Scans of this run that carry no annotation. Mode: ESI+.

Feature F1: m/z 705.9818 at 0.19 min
602.0255	176
622.0192	108
644.0092	999
645.0097	182
646.0143	44
685.9697	46
705.9803	292

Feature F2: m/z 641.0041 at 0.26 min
602.0206	999
603.0210	166

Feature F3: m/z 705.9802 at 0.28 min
602.0195	206
603.0146	55
622.0551	58
644.0066	999
645.0155	189
685.9692	104
705.9782	295

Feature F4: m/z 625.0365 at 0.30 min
393.9709	24
455.9874	22
475.9937	26
477.9896	44
540.0062	116
558.0168	35
622.0287	999
623.0316	181

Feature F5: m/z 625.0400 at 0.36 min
393.9713	22
455.9880	24
475.9948	22
477.9896	44
540.0065	112
558.0167	38
622.0292	999
623.0320	173

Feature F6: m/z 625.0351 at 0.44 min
393.9717	23
455.9876	22
475.9929	24
477.9902	44
540.0068	118
558.0168	35
622.0289	999
623.0321	181

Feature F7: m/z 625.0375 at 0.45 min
393.9709	25
455.9879	21
475.9944	27
477.9890	42
540.0062	119
558.0164	38
622.0286	999
623.0313	183

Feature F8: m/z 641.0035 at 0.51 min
489.2664	261
602.0192	999
622.0321	491

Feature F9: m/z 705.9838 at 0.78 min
84.9602	68
602.0279	160
622.0228	87
644.0104	999
645.0156	109
646.0171	47
705.9775	330

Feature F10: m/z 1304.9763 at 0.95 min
80.9481	53
644.0117	71
683.9586	231
685.9462	75
701.9584	999
702.9711	109
703.9644	321
711.9622	125
1304.9678	211

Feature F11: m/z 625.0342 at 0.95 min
393.9707	25
455.9886	22
475.9938	24
477.9893	41
540.0059	115
558.0172	37
622.0288	999
623.0319	182

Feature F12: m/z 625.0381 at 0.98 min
393.9712	24
455.9876	22
475.9939	25
477.9893	41
540.0061	113
558.0164	37
622.0286	999
623.0316	180

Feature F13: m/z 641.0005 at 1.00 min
540.0103	198
602.0201	999
603.0330	233
622.0344	375

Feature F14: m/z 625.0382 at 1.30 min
393.9706	23
475.9937	24
477.9903	42
540.0062	108
558.0165	38
622.0288	999
623.0317	181

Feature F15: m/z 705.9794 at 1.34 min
84.9593	137
602.0192	222
622.0385	62
644.0110	999
645.0141	102
665.9678	50
705.9761	558

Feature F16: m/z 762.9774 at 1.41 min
140.0679	999
502.0082	87
540.0023	120
602.0215	273
677.9641	553
678.9688	153
695.9788	392
721.9515	354
722.9598	79
739.9658	472

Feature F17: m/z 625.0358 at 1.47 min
393.9709	26
455.9882	23
475.9946	27
477.9900	45
540.0065	116
558.0173	38
622.0291	999
623.0317	180

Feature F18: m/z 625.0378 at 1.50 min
393.9706	24
455.9876	22
475.9934	23
477.9898	42
540.0060	112
558.0174	35
622.0287	999
623.0320	175

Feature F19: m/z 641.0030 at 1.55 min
455.9869	174
602.0198	999
622.0166	180

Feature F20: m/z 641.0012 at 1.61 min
602.0203	999

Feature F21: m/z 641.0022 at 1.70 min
602.0236	999
622.0346	288

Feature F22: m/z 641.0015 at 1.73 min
602.0216	999
622.0268	162

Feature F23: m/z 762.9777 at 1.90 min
140.0678	999
141.0744	84
540.0052	162
602.0223	293
622.0294	106
675.9680	78
677.9623	579
695.9749	353
721.9569	365
739.9641	232

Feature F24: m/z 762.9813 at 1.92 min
140.0680	999
520.0151	119
540.0059	94
602.0247	269
622.0266	101
677.9642	519
678.9666	100
695.9802	401
721.9515	424
739.9588	330

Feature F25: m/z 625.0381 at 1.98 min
393.9709	25
475.9940	21
477.9890	43
540.0059	112
558.0172	38
622.0288	999
623.0319	178

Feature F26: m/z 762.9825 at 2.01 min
140.0678	999
540.0053	125
602.0218	226
622.0339	121
677.9626	519
678.9658	152
695.9758	454
696.9908	107
721.9550	439
739.9636	364

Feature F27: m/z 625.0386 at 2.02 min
393.9712	23
455.9870	22
475.9934	22
477.9891	41
540.0059	106
558.0162	35
622.0284	999
623.0316	175

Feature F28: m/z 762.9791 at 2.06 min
140.0676	999
540.0052	166
602.0229	183
622.0356	104
677.9625	622
693.9613	92
695.9724	727
696.9781	104
721.9506	490
739.9663	511

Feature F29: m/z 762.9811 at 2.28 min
140.0683	999
540.0062	90
602.0212	255
677.9581	493
678.9695	93
695.9758	397
719.9717	82
721.9578	283
739.9611	389
740.9603	79

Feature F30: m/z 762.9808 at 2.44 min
140.0679	999
540.0010	158
602.0270	331
644.0103	97
677.9638	341
695.9774	415
696.9734	127
721.9547	366
739.9664	362
740.9691	91

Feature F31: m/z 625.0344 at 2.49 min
393.9706	22
475.9937	22
477.9900	42
540.0060	108
558.0168	35
622.0286	999
623.0316	174

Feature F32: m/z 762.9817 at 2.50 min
140.0678	999
540.0048	131
602.0200	277
622.0267	115
677.9669	586
678.9584	121
695.9698	282
721.9524	337
722.9575	152
739.9607	350

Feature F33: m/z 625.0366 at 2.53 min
393.9709	32
455.9879	25
475.9940	26
477.9900	50
540.0066	126
558.0173	39
622.0287	999
623.0317	185

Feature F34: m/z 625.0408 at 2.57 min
393.9705	21
455.9885	21
475.9949	24
477.9887	41
540.0060	107
558.0168	34
622.0286	999
623.0312	179

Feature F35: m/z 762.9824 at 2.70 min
140.0683	999
475.9892	66
602.0240	137
677.9617	353
695.9777	356
696.9863	109
711.9619	58
721.9536	366
739.9652	283
740.9641	54

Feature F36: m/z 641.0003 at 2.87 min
540.0051	250
602.0240	999
603.0179	239
623.0231	242

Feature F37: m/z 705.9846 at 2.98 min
602.0208	136
622.0308	104
644.0089	999
645.0103	182
705.9785	294

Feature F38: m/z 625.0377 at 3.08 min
393.9710	28
455.9871	23
475.9935	28
477.9896	45
540.0057	112
558.0173	36
622.0284	999
623.0317	179

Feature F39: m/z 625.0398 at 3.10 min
393.9710	28
455.9878	25
475.9938	29
477.9891	50
540.0067	125
558.0165	40
622.0285	999
623.0313	175

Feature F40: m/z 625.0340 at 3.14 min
393.9719	23
455.9877	21
475.9941	24
477.9895	41
540.0056	106
558.0162	37
622.0287	999
623.0316	176

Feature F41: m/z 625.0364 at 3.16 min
393.9717	24
455.9878	20
475.9939	25
477.9893	40
540.0062	120
558.0178	36
622.0287	999
623.0317	184

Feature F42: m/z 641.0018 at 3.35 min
582.0173	130
602.0207	999
622.0309	181

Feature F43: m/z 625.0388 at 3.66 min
393.9719	23
455.9886	21
475.9947	24
477.9899	42
540.0062	107
558.0173	35
622.0287	999
623.0318	179

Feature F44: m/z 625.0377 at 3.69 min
393.9713	24
475.9942	24
477.9900	37
540.0059	105
558.0156	37
622.0285	999
623.0314	175

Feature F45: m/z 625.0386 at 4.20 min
393.9705	23
455.9874	20
475.9940	22
477.9899	39
540.0062	108
558.0167	33
622.0289	999
623.0319	176

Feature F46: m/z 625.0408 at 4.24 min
393.9711	28
455.9870	22
475.9949	23
477.9899	43
540.0060	120
558.0159	37
622.0287	999
623.0320	180

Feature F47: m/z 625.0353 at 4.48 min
393.9712	22
455.9871	20
475.9938	22
477.9888	38
540.0063	104
558.0172	34
622.0286	999
623.0316	179

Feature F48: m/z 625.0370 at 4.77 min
393.9703	24
455.9878	22
475.9940	25
477.9893	41
540.0066	107
558.0173	35
622.0285	999
623.0309	181

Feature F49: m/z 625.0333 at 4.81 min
393.9720	23
475.9940	22
477.9893	40
540.0064	109
558.0166	34
622.0288	999
623.0319	177

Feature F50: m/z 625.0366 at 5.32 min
393.9703	22
475.9933	23
477.9888	40
540.0060	112
558.0166	37
622.0286	999
623.0316	178

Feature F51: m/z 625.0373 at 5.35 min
393.9711	25
455.9866	22
475.9922	23
477.9890	44
540.0062	116
558.0155	39
622.0284	999
623.0312	175

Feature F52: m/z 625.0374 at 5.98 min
393.9713	23
455.9875	22
475.9933	26
477.9895	47
540.0063	116
558.0152	37
622.0285	999
623.0316	175

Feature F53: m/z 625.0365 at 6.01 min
393.9724	23
455.9877	20
475.9947	24
477.9897	45
540.0062	112
558.0176	37
622.0289	999
623.0313	180

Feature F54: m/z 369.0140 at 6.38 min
246.9175	61
268.2638	999
269.2642	90
297.9885	48
313.9467	54

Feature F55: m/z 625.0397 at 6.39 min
393.9709	24
455.9876	23
475.9930	25
477.9896	44
540.0065	110
558.0167	37
622.0286	999
623.0322	175

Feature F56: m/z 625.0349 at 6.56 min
393.9713	22
455.9876	20
475.9940	24
477.9896	42
540.0061	110
558.0168	34
622.0290	999
623.0317	181

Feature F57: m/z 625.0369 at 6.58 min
393.9714	21
455.9868	20
475.9940	23
477.9897	42
540.0061	110
558.0166	34
622.0288	999
623.0316	183

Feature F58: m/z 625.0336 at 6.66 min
393.9700	24
455.9878	23
475.9931	24
477.9899	44
540.0062	110
558.0165	36
622.0286	999
623.0319	181

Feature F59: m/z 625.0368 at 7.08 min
393.9708	21
455.9871	21
475.9945	22
477.9897	46
540.0058	114
558.0166	36
622.0286	999
623.0317	180

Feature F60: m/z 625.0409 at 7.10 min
393.9706	23
475.9944	23
477.9892	41
540.0067	113
558.0175	35
622.0292	999
623.0322	174

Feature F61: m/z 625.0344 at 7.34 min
393.9709	22
475.9933	25
477.9895	38
540.0061	111
558.0168	33
622.0286	999
623.0309	181

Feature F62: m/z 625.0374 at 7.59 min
393.9703	27
475.9931	25
477.9892	48
540.0060	121
558.0157	38
622.0284	999
623.0309	181

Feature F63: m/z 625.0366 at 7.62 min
393.9710	25
475.9947	26
477.9894	42
540.0061	113
558.0157	38
622.0289	999
623.0319	181

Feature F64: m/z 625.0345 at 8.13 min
393.9725	23
455.9878	21
475.9944	24
477.9898	42
540.0060	116
558.0165	38
622.0294	999
623.0320	178

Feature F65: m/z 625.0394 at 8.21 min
393.9712	24
455.9881	20
475.9939	23
477.9895	44
540.0060	106
558.0164	37
622.0288	999
623.0319	182

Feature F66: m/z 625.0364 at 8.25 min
393.9713	24
455.9866	21
475.9944	25
477.9893	41
540.0064	112
558.0172	35
622.0284	999
623.0314	175

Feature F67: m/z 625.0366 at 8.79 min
393.9706	23
455.9879	24
475.9946	24
477.9888	43
540.0062	111
558.0175	37
622.0287	999
623.0315	177

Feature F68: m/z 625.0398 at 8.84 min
393.9709	24
475.9940	22
477.9891	43
540.0051	112
558.0165	37
622.0286	999
623.0316	169

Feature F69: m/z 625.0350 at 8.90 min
393.9715	22
455.9885	22
475.9938	23
477.9898	42
540.0065	109
558.0168	36
622.0287	999
623.0319	176

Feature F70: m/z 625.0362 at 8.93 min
393.9718	27
455.9870	27
475.9951	28
477.9891	49
540.0065	117
558.0168	40
622.0291	999
623.0315	174

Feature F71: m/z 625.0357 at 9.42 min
393.9710	22
455.9880	22
475.9937	25
477.9892	44
540.0063	117
558.0171	38
622.0288	999
623.0317	179

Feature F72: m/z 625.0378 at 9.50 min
393.9706	23
455.9879	22
475.9928	26
477.9888	41
540.0060	115
558.0172	35
622.0286	999
623.0317	177

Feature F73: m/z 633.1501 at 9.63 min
184.8905	31
223.0630	40
225.0402	25
225.0636	22
283.0479	33
287.0078	22
301.0622	30
356.0716	35
357.0670	90
633.1505	999

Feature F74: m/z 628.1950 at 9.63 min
184.8871	262
223.0624	630
225.0418	367
266.9989	336
285.0075	464
299.0603	429
355.0686	999
356.0709	497
357.0690	245
359.0299	248

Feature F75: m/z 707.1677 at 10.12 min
184.0715	20
225.0578	19
285.1353	20
299.0602	29
301.0541	24
355.0714	26
356.0656	33
357.0688	54
705.3771	26
707.1679	999

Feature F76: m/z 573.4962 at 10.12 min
123.0434	63
140.0686	32
179.0661	37
184.8922	44
197.0753	31
284.8139	29
571.2777	33
571.4236	39
571.4688	120
573.4958	999

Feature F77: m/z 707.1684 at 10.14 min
209.0745	21
242.8468	16
300.0570	19
355.0718	36
356.0687	27
357.0683	38
359.0319	16
361.0266	27
704.5437	19
707.1699	999

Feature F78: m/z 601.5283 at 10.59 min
121.0979	24
237.1086	27
321.1254	37
431.3647	27
543.4259	26
557.5052	49
558.5004	27
599.4365	28
599.4866	44
601.5301	999

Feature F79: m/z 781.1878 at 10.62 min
299.0644	22
301.0588	24
355.0698	46
356.0681	54
357.0692	64
358.0683	25
361.0294	20
371.1013	39
431.0857	28
781.1875	999

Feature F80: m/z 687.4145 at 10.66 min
137.0569	17
183.0652	17
190.9000	18
209.0765	15
255.1157	15
627.5367	19
684.3963	14
685.4343	253
685.5635	28
687.4147	999

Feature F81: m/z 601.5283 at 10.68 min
123.0408	54
193.0797	31
283.1108	33
329.1586	35
487.4054	30
558.5070	34
599.3365	33
599.4580	52
599.5037	59
601.5267	999

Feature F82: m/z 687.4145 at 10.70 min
137.0573	65
184.8910	49
190.8966	80
267.1255	52
284.8125	48
684.5591	55
685.4353	999
685.5569	88
685.6382	49
687.4159	999

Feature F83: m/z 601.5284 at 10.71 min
123.0425	39
181.0820	64
197.0795	89
209.0796	66
223.0974	50
265.1013	39
267.1165	62
557.4999	84
599.5062	99
601.5275	999

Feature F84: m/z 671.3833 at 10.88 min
123.0426	54
181.0820	18
209.0731	19
237.1135	31
255.1224	26
575.4968	17
613.5087	17
669.4218	34
669.5437	22
671.3835	999

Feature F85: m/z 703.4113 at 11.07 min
137.0587	80
483.2288	100
484.2315	77
645.3728	111
671.3824	999
672.3845	445
673.3946	95
685.4024	188
701.4261	184
703.4075	421

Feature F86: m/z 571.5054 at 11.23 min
123.0423	182
181.0825	107
197.0777	131
221.1176	82
237.1092	93
267.1247	73
295.1530	113
569.2972	104
569.4824	126
571.5045	999

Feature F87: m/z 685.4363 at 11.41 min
123.0410	61
237.1099	49
255.1160	51
283.1165	47
293.1365	51
311.1592	49
369.1950	58
381.1904	55
683.4395	80
685.4313	999

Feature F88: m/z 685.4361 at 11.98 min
685.4352	999

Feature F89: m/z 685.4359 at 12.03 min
685.4359	999

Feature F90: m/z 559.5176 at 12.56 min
90.9762	39
179.1039	65
193.0833	46
195.0963	36
251.1239	37
255.1201	51
277.1427	35
557.3240	35
557.4207	42
559.5168	999

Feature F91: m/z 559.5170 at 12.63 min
123.0399	102
181.0830	64
217.1015	45
235.0932	36
255.1261	61
427.2246	34
557.3732	46
557.4262	65
557.4872	66
559.5165	999

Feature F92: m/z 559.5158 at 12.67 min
123.0420	86
135.0027	48
181.0875	79
197.0804	71
237.1121	47
238.1156	50
293.1422	52
337.1694	40
557.4363	81
559.5153	999

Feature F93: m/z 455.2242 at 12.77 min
123.0396	716
138.0627	391
177.0898	447
181.0852	541
209.0787	999
237.1103	573
251.1242	625
267.1139	405
453.2039	475
453.2458	751

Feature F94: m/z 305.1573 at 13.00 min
91.0538	69
249.1077	43
303.1406	185
305.1577	999

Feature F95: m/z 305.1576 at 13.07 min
167.9935	31
303.1091	44
303.1418	112
305.1571	999

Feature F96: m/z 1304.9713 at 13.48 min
622.0239	41
683.9561	242
685.9457	108
701.9617	999
702.9629	174
703.9599	464
711.9564	195
712.9512	40
713.9583	103
1304.9767	234

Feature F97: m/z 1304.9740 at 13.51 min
683.9512	235
684.9607	35
685.9492	77
701.9601	999
702.9673	106
703.9587	374
704.9659	60
711.9605	136
713.9554	60
1304.9756	116

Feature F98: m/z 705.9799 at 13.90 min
582.0085	68
602.0176	222
603.0319	54
622.0316	59
644.0129	999
645.0107	263
685.9623	65
705.9893	330

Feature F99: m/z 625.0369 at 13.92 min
393.9715	23
475.9941	25
477.9901	42
540.0062	110
558.0175	38
622.0292	999
623.0321	174

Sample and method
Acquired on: maXis
Sample: blank or medium control
Material: food
Method: C18 RP-UPLC, Bruker maXis Impact QTOF
Extract: ethanol
Data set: ONR - Human Diet - QTOF
